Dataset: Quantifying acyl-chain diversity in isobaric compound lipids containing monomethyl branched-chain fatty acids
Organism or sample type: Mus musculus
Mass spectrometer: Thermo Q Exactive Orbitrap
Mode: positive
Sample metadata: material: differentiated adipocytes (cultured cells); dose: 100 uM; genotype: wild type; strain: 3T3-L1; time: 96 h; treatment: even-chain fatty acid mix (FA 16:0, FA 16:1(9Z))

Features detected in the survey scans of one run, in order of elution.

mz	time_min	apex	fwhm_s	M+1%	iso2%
780.7073	27.42	4.2e5	6	-	-
766.6906	27.42	3.7e5	3	-	-
962.9108	27.43	1.5e6	10	72	27
921.8640	27.43	1.4e6	14	-	-
948.8932	27.43	1.2e6	9	72	-
934.8763	27.43	9.9e5	9	65	-
913.7630	27.43	7.6e5	8	58	23
603.5342	27.43	6.2e5	9	49	-
591.5350	27.43	4.3e5	17	50	-
918.8838	27.43	4.2e5	8	-	-
605.5502	27.43	3.6e5	8	44	-
897.7875	27.45	3.8e6	9	62	20
904.8696	27.45	4.5e5	9	69	-
818.7739	27.45	4.0e5	5	-	-
864.8337	27.49	2.8e6	15	52	-
906.8845	27.51	1.7e6	10	67	11
1102.9945	27.51	6.9e5	20	-	-
591.5705	27.52	7.4e5	13	55	-
930.8476	27.52	7.4e5	8	69	-
579.5343	27.52	4.5e5	9	40	-
896.8510	27.52	3.9e5	15	26	-
1690.5461	27.52	3.4e5	6	114	57
819.7798	27.53	3.5e6	9	61	21
577.5187	27.53	2.5e6	10	45	-
878.8529	27.53	1.0e6	10	68	-
892.8689	27.53	1.0e6	7	73	-
593.5496	27.53	5.4e5	9	47	-
565.5186	27.53	5.2e5	9	41	-
909.8646	27.53	5.2e5	9	41	-
871.7718	27.55	2.9e6	9	58	20
936.8947	27.55	1.6e6	8	64	19
920.9002	27.55	1.4e6	10	59	-
950.9104	27.55	1.2e6	9	57	19
922.8749	27.55	1.2e6	8	65	17
857.7354	27.55	7.2e5	10	69	24
887.7458	27.55	6.2e5	9	59	28
984.8942	27.55	3.2e5	27	-	-
1107.9501	27.56	3.5e5	17	-	-
565.5515	27.59	2.2e6	17	46	-
535.5082	27.59	1.2e6	10	48	-
848.8068	27.59	8.6e5	8	73	-
1076.9785	27.59	7.2e5	11	88	33
1103.9977	27.59	4.8e5	21	-	-
1081.9346	27.59	3.7e5	11	65	30
884.8212	27.61	2.7e6	7	72	28
613.5703	27.61	9.4e5	8	52	18
1028.9576	27.61	3.3e5	8	44	-
963.8343	27.63	6.2e5	10	69	-
523.5079	27.63	4.6e5	8	-	-
880.8686	27.65	2.1e6	8	68	24
839.8216	27.65	1.7e6	14	30	6
894.8839	27.65	1.7e6	9	70	21
369.3511	27.65	1.3e6	8	23	-
852.8367	27.65	1.3e6	9	67	18
831.7196	27.65	8.9e5	9	-	-
914.8532	27.65	8.2e5	10	68	22
1608.5028	27.65	4.7e5	7	123	73
866.8531	27.66	1.6e6	7	57	17
509.4925	27.66	5.5e5	8	30	-
824.8061	27.66	5.0e5	16	59	24
961.8944	27.68	6.1e5	13	-	-
1016.9572	27.68	4.6e5	11	77	35
974.9100	27.68	3.4e5	11	68	-
937.8191	27.69	1.6e6	11	60	24
822.7907	27.69	5.5e5	8	67	-
988.9257	27.69	4.9e5	11	62	-
858.8049	27.69	3.9e5	8	66	36
1002.9421	27.71	5.9e5	12	77	34
953.7932	27.72	3.3e5	11	80	-
888.8384	27.78	8.1e5	17	67	-
876.8382	27.79	1.2e6	12	-	-
935.8784	27.82	1.2e6	17	-	-
990.9417	27.82	1.1e6	11	67	30
962.9101	27.82	1.0e6	10	74	-
605.5499	27.82	4.9e5	18	-	-
881.7925	27.82	3.4e5	8	61	20
911.8033	27.83	3.2e6	9	64	21
976.9263	27.83	1.3e6	10	70	25
877.8412	27.83	7.4e5	12	-	-
927.7775	27.83	7.2e5	9	60	29
949.8981	27.83	5.3e5	11	-	-
864.7993	27.86	1.1e6	5	-	-
863.7888	27.86	9.1e5	3	-	-
577.5547	27.92	1.4e6	11	46	9
855.7771	27.93	9.4e5	9	58	22
878.8520	27.93	3.5e5	12	62	-
833.7942	27.94	4.5e5	9	59	21
549.5233	27.94	4.4e5	11	41	-
850.8220	27.96	3.8e6	9	64	18
936.8937	27.96	1.1e6	8	63	21
922.8767	27.96	8.0e5	9	72	20
579.5346	27.96	7.1e5	10	52	-
901.7618	27.96	5.8e5	9	58	26
910.8657	27.96	3.4e5	15	24	-
885.7876	27.97	2.9e6	8	61	19
950.9105	27.97	1.7e6	8	71	23
964.9259	27.97	1.4e6	8	58	22
972.8948	27.97	1.1e6	9	77	-
886.8369	27.97	9.8e5	8	73	-
607.5654	27.97	4.9e5	9	36	-
920.9017	27.97	3.8e5	9	50	-
862.8224	27.99	9.1e5	9	72	-
895.8506	28.00	3.3e5	17	37	-
974.9047	28.02	3.5e5	15	-	-
846.7548	28.05	3.9e6	3	56	-
834.7544	28.05	3.6e6	3	56	-
818.7237	28.05	3.3e6	3	60	-
794.7226	28.05	3.1e6	3	50	-
808.7389	28.05	3.0e6	3	55	-
862.7851	28.05	2.7e6	3	60	-
878.8150	28.05	2.7e6	3	50	-
864.7987	28.05	2.3e6	3	48	28
810.7536	28.05	2.1e6	3	45	13
806.7236	28.05	2.0e6	3	54	-
874.7860	28.05	2.0e6	3	66	-
792.7074	28.05	1.9e6	3	55	-
796.7376	28.05	1.6e6	3	47	-
890.8147	28.05	1.2e6	3	54	-
832.7389	28.05	1.2e6	3	49	-
904.8312	28.05	1.2e6	3	62	-
892.8312	28.05	1.0e6	3	53	-
860.7700	28.05	9.3e5	3	67	-
902.8159	28.05	8.9e5	3	50	-
551.5056	28.05	8.7e5	10	35	-
549.4882	28.05	8.6e5	3	37	-
825.6960	28.05	6.8e5	3	-	-
888.7999	28.05	6.1e5	3	63	-
780.7076	28.05	6.0e5	3	52	-
827.7098	28.05	5.6e5	3	-	-
918.8455	28.05	5.3e5	3	54	-
766.6908	28.05	4.9e5	3	46	-
855.7392	28.05	4.7e5	3	-	-
853.7259	28.05	4.4e5	3	-	-
790.6923	28.05	4.0e5	3	67	-
872.7681	28.05	3.9e5	4	71	-
760.5848	28.05	3.7e5	5	-	-
844.7394	28.05	3.6e5	4	-	-
782.7227	28.05	3.5e5	3	-	-
845.7363	28.05	3.3e5	8	-	-
764.6760	28.05	3.2e5	3	-	-
946.8796	28.06	3.1e6	9	69	25
537.5235	28.06	1.3e6	7	40	7
523.5080	28.06	6.7e5	9	37	-
806.7951	28.06	4.4e5	8	-	-
565.5195	28.06	3.8e5	8	40	-
824.8064	28.08	3.7e6	8	57	17
829.7617	28.08	1.3e6	8	56	18
807.7787	28.08	5.6e5	8	70	22
894.8851	28.08	4.4e5	8	66	21
565.5539	28.09	6.4e5	8	44	9
951.8355	28.09	3.9e5	10	73	27
836.8069	28.10	5.7e5	7	55	-
872.8213	28.10	5.6e5	7	62	25
920.8635	28.24	2.6e6	20	64	-
853.8026	28.24	5.1e5	6	34	-
890.8537	28.27	1.4e6	13	69	-
895.8084	28.27	4.5e5	12	65	20
925.8191	28.27	3.4e5	19	-	-
825.6941	28.28	4.0e5	4	65	-
824.7681	28.30	3.1e6	4	46	12
836.7692	28.30	2.5e6	4	54	25
846.7541	28.30	2.5e6	4	70	-
834.7540	28.30	2.4e6	3	55	-
818.7231	28.30	2.3e6	4	54	-
794.7226	28.30	2.1e6	3	51	-
876.8006	28.30	2.1e6	4	59	-
808.7385	28.30	2.0e6	4	53	-
862.7852	28.30	1.4e6	4	57	-
874.7855	28.30	1.4e6	4	59	-
792.7070	28.30	1.3e6	4	62	-
806.7231	28.30	1.2e6	4	63	-
878.8144	28.30	1.2e6	4	49	-
810.7529	28.30	1.0e6	4	40	-
864.7987	28.30	9.1e5	5	50	-
832.7385	28.30	8.3e5	4	49	-
904.8310	28.30	7.5e5	4	46	-
860.7695	28.30	6.7e5	4	70	-
760.5844	28.30	5.7e5	3	-	-
890.8149	28.30	5.5e5	4	58	-
732.5532	28.30	5.1e5	3	41	-
902.8158	28.30	4.8e5	4	61	-
549.4879	28.30	4.8e5	4	44	-
892.8259	28.30	4.2e5	8	61	-
827.7089	28.30	4.1e5	4	43	-
790.6914	28.30	4.0e5	3	55	-
888.8013	28.30	3.9e5	4	57	-
853.7258	28.30	3.5e5	4	55	-
780.7073	28.30	3.4e5	4	72	-
1105.0103	28.31	3.8e5	13	75	43
591.5708	28.34	1.7e6	11	-	-
563.5395	28.34	1.2e6	10	-	-
934.9178	28.34	4.6e5	9	70	23
869.7929	28.35	1.5e6	9	60	17
892.8683	28.35	5.3e5	12	50	-
986.9107	28.37	1.6e6	11	73	31
592.5742	28.37	7.8e5	11	-	-
847.8104	28.37	5.4e5	9	61	-
564.5427	28.37	5.0e5	9	-	-
894.8477	28.39	2.9e6	8	64	19
821.7421	28.39	2.5e6	5	-	-
851.7885	28.39	1.6e6	5	50	-
792.7073	28.39	7.9e5	6	57	-
863.7887	28.39	5.9e5	5	-	-
879.8196	28.39	4.9e5	5	-	-
807.7263	28.39	4.6e5	6	-	-
890.8150	28.39	4.2e5	5	53	-
577.5189	28.39	3.6e5	11	49	-
899.8041	28.39	3.3e5	8	78	32
892.8283	28.39	3.3e5	6	-	-
826.7766	28.39	3.2e5	5	23	-
912.8531	28.40	5.6e5	7	64	28
965.8507	28.45	6.3e5	10	68	27
961.8985	28.49	3.1e6	11	37	10
867.8560	28.49	3.5e5	7	28	-
537.5236	28.50	2.3e6	7	36	8
843.7771	28.50	1.4e6	8	58	21
821.7952	28.50	6.7e5	7	55	18
908.9004	28.50	6.2e5	7	59	20
579.5342	28.50	5.0e5	7	44	-
551.5032	28.50	4.8e5	7	36	-
922.9159	28.51	3.7e5	8	72	24
886.8371	28.53	2.2e6	7	71	22
613.5705	28.53	8.4e5	8	47	-
369.3512	28.59	1.6e6	7	30	5
848.7694	28.61	3.6e6	4	56	-
850.7844	28.61	3.0e6	4	54	-
846.7541	28.61	1.7e6	4	61	-
876.8007	28.61	1.6e6	4	-	-
818.7232	28.61	1.5e6	4	56	-
834.7542	28.61	1.5e6	4	59	-
794.7227	28.61	1.4e6	4	-	-
808.7382	28.61	1.3e6	4	-	-
825.7728	28.61	9.7e5	4	-	-
837.7731	28.61	8.7e5	4	-	-
875.7886	28.61	5.6e5	4	-	-
832.7392	28.61	5.4e5	4	46	-
890.8158	28.61	5.2e5	4	-	-
793.7106	28.61	4.4e5	4	-	-
879.8195	28.61	4.2e5	5	-	-
780.7068	28.61	3.2e5	3	-	-
878.8537	28.76	6.0e5	11	62	18
939.8349	28.77	5.7e5	21	65	25
1004.9577	28.78	3.6e5	13	72	25
908.8639	28.84	4.0e6	8	62	21
850.7846	28.84	3.5e6	2	57	25
824.7681	28.84	2.4e6	2	53	14
846.7544	28.84	1.9e6	2	64	-
876.8007	28.84	1.8e6	2	61	-
818.7232	28.84	1.8e6	2	54	-
836.7692	28.84	1.7e6	3	-	-
834.7541	28.84	1.7e6	2	54	-
808.7384	28.84	1.4e6	2	55	-
794.7226	28.84	1.4e6	2	50	-
862.7857	28.84	1.1e6	3	57	-
874.7860	28.84	1.0e6	2	59	-
878.8138	28.84	9.8e5	2	49	-
806.7232	28.84	9.8e5	2	53	-
792.7071	28.84	9.5e5	2	51	-
864.8000	28.84	8.8e5	2	49	26
796.7375	28.84	7.5e5	2	53	-
810.7529	28.84	7.1e5	3	60	-
838.7825	28.84	5.9e5	2	36	-
904.8313	28.84	5.8e5	2	50	-
832.7391	28.84	5.6e5	2	61	-
890.8160	28.84	5.1e5	3	66	-
892.8295	28.84	4.7e5	2	-	-
913.8193	28.84	4.4e5	8	63	24
906.8453	28.84	4.2e5	2	52	-
902.8181	28.84	3.8e5	3	62	-
549.4879	28.84	3.7e5	3	-	-
861.7732	28.84	3.2e5	2	-	-
974.9108	28.86	9.6e5	8	69	33
888.8527	28.87	9.8e5	7	67	30
1119.0263	28.87	3.4e5	10	85	-
369.3513	28.90	3.3e6	7	29	5
852.8378	28.93	6.4e5	7	66	18
579.5707	28.93	4.3e5	7	37	11
834.8266	28.96	9.8e5	8	60	-
918.8855	29.03	5.1e5	13	69	-
822.7535	29.03	3.4e6	3	-	-
820.7385	29.03	3.4e6	3	53	-
848.7696	29.03	2.6e6	3	-	-
850.7846	29.03	2.4e6	3	-	-
824.7683	29.03	1.5e6	4	-	-
846.7541	29.03	1.4e6	3	-	-
818.7229	29.03	1.1e6	3	58	-
834.7546	29.03	1.1e6	3	-	-
794.7226	29.03	1.0e6	3	54	-
878.8149	29.03	6.4e5	4	52	29
792.7070	29.03	6.4e5	3	51	-
806.7230	29.03	6.2e5	3	-	-
809.7418	29.03	5.3e5	3	-	-
892.8305	29.03	3.2e5	5	54	-
863.7887	29.08	4.6e5	2	-	-
807.7264	29.08	3.7e5	2	-	-
832.7389	29.08	3.4e5	2	-	-
928.9185	29.13	3.6e5	7	-	-
949.8983	29.15	7.9e5	12	34	-
948.8948	29.17	1.1e6	13	-	-
892.8693	29.17	7.9e5	13	-	-
893.8729	29.19	5.0e5	13	34	8
988.9264	29.24	9.0e5	22	76	31
850.7843	29.26	3.3e6	3	49	20
846.7540	29.26	2.0e6	3	58	-
818.7233	29.26	1.8e6	3	54	-
834.7539	29.26	1.8e6	3	56	-
836.7691	29.26	1.7e6	3	54	-
876.8010	29.26	1.6e6	3	54	-
794.7224	29.26	1.6e6	3	50	-
808.7384	29.26	1.6e6	3	58	-
806.7231	29.26	1.1e6	3	54	-
792.7072	29.26	1.1e6	3	57	-
862.7852	29.26	1.0e6	3	59	-
874.7855	29.26	9.8e5	3	53	-
796.7372	29.26	7.0e5	3	61	17
864.8004	29.26	6.7e5	3	51	22
832.7385	29.26	5.7e5	3	63	-
860.7700	29.26	4.9e5	3	64	-
890.8164	29.26	4.6e5	3	61	-
904.8316	29.26	4.0e5	3	64	-
760.5848	29.26	3.7e5	3	-	-
825.6945	29.26	3.6e5	3	61	-
780.7071	29.26	3.5e5	3	51	-
549.4881	29.26	3.5e5	3	-	-
732.5522	29.26	3.3e5	3	-	-
923.8825	29.29	5.7e5	8	41	-
922.8790	29.30	9.1e5	8	-	-
867.8566	29.36	4.9e5	8	-	-
565.5548	29.36	4.6e5	7	42	10
866.8532	29.37	8.7e5	7	-	-
593.5862	29.37	5.7e5	8	48	10
820.7384	29.40	3.7e6	2	58	-
822.7534	29.40	3.7e6	2	52	-
848.7696	29.40	2.7e6	2	63	-
850.7846	29.40	2.0e6	3	56	23
846.7541	29.40	1.3e6	2	57	-
818.7234	29.40	1.3e6	2	57	-
836.7689	29.40	1.3e6	2	51	29
834.7540	29.40	1.3e6	2	60	-
794.7227	29.40	1.2e6	2	47	-
876.8006	29.40	1.2e6	2	58	-
808.7383	29.40	1.1e6	2	60	-
792.7071	29.40	8.5e5	2	48	-
862.7854	29.40	7.9e5	2	57	-
806.7228	29.40	7.5e5	2	63	-
874.7849	29.40	7.2e5	2	-	-
864.7995	29.40	5.1e5	3	49	-
796.7373	29.40	4.9e5	2	48	-
832.7383	29.40	3.7e5	2	61	-
890.8164	29.40	3.5e5	3	-	-
904.8319	29.40	3.2e5	5	72	-
820.7385	29.49	2.3e6	3	50	-
850.7848	29.49	1.5e6	3	59	-
818.7231	29.49	7.0e5	3	59	-
847.7575	29.49	5.0e5	3	-	-
806.7232	29.49	4.7e5	3	-	-
874.7854	29.49	4.7e5	3	62	-
792.7072	29.49	4.5e5	3	-	-
835.7576	29.49	4.0e5	3	-	-
809.7420	29.49	3.2e5	3	-	-
962.9110	29.55	2.5e6	10	68	24
836.7693	29.62	8.1e5	3	-	-
808.7382	29.62	6.3e5	3	-	-
806.7230	29.62	4.4e5	3	-	-
836.7693	29.73	3.0e6	3	55	-
876.8008	29.73	3.0e6	3	60	-
846.7543	29.73	2.6e6	3	62	-
834.7542	29.73	2.3e6	3	60	-
818.7235	29.73	2.2e6	3	54	-
808.7384	29.73	2.0e6	3	55	-
794.7229	29.73	1.9e6	3	54	-
862.7855	29.73	1.8e6	3	61	-
878.8149	29.73	1.8e6	3	51	28
864.8002	29.73	1.5e6	3	64	-
810.7530	29.73	1.4e6	3	46	13
874.7856	29.73	1.3e6	3	61	-
806.7234	29.73	1.3e6	3	59	-
792.7074	29.73	1.3e6	3	51	-
796.7373	29.73	1.0e6	3	56	-
890.8168	29.73	9.4e5	3	57	-
904.8318	29.73	8.3e5	3	63	-
892.8313	29.73	7.1e5	3	58	-
832.7391	29.73	6.8e5	3	70	-
860.7703	29.73	6.3e5	3	54	-
906.8464	29.73	6.2e5	3	54	-
902.8163	29.73	6.2e5	3	59	-
888.8012	29.73	4.6e5	3	62	-
551.5030	29.73	4.3e5	3	45	-
827.7090	29.73	4.2e5	3	56	-
825.6946	29.73	4.0e5	3	48	-
918.8476	29.73	3.9e5	3	56	-
853.7252	29.73	3.8e5	3	50	-
549.4880	29.73	3.8e5	3	45	-
920.8623	29.73	3.8e5	3	55	-
780.7070	29.73	3.3e5	3	69	-
577.5184	29.73	3.2e5	3	-	-
936.8953	29.74	1.9e6	7	65	23
862.8579	29.89	8.8e5	8	64	20
976.9261	29.99	4.4e5	9	71	25
851.7886	30.17	7.3e5	1	51	22
